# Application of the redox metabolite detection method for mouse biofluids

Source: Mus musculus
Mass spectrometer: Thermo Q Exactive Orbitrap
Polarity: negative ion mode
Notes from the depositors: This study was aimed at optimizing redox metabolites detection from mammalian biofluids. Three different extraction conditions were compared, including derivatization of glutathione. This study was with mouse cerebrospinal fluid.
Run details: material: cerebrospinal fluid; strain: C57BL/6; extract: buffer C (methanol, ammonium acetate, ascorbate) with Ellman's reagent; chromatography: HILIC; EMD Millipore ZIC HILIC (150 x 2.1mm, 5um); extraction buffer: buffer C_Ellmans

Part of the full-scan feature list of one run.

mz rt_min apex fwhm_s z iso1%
90.974 20.47 1.3e5 6 - -
188.946 20.47 1.2e5 8 - -
129.098 20.47 1.1e5 17 - -
177.098 20.47 1.1e5 9 - -
168.088 20.47 9.2e4 24 - -
115.045 20.47 8.8e4 24 - -
227.208 20.47 8.6e4 9 - -
154.020 20.47 8.4e4 24 - -
196.991 20.47 7.9e4 9 - -
237.132 20.47 7.3e4 9 1 19
185.118 20.47 6.9e4 8 - -
325.195 20.47 6.1e4 9 - -
394.978 20.50 8.4e5 12 - -
175.031 20.50 7.9e5 8 1 7
143.113 20.50 4.0e5 8 - -
255.241 20.50 2.7e5 11 - -
135.976 20.50 2.3e5 5 - -
154.002 20.50 2.0e5 8 - -
197.993 20.50 2.0e5 9 - -
121.034 20.50 2.0e5 6 - -
172.964 20.50 1.5e5 6 - -
293.185 20.50 1.2e5 9 1 18
122.972 20.50 1.1e5 9 - -
99.013 20.50 9.8e4 9 - -
93.038 20.50 9.7e4 5 - -
105.023 20.50 9.5e4 5 - -
160.955 20.50 9.1e4 24 - -
432.830 20.50 7.9e4 9 - -
214.007 20.50 7.2e4 6 - -
169.998 20.50 6.3e4 6 - -
94.997 20.52 3.5e5 8 - -
117.024 20.52 1.5e5 11 - -
80.968 20.52 1.1e5 15 - -
394.986 20.55 8.1e5 3 - -
91.026 20.55 7.0e5 12 - -
100.990 20.55 3.3e5 9 - -
310.893 20.55 1.1e5 8 - -
111.013 20.55 1.0e5 9 - -
297.062 20.55 8.4e4 5 - -
95.984 20.55 7.2e4 21 - -
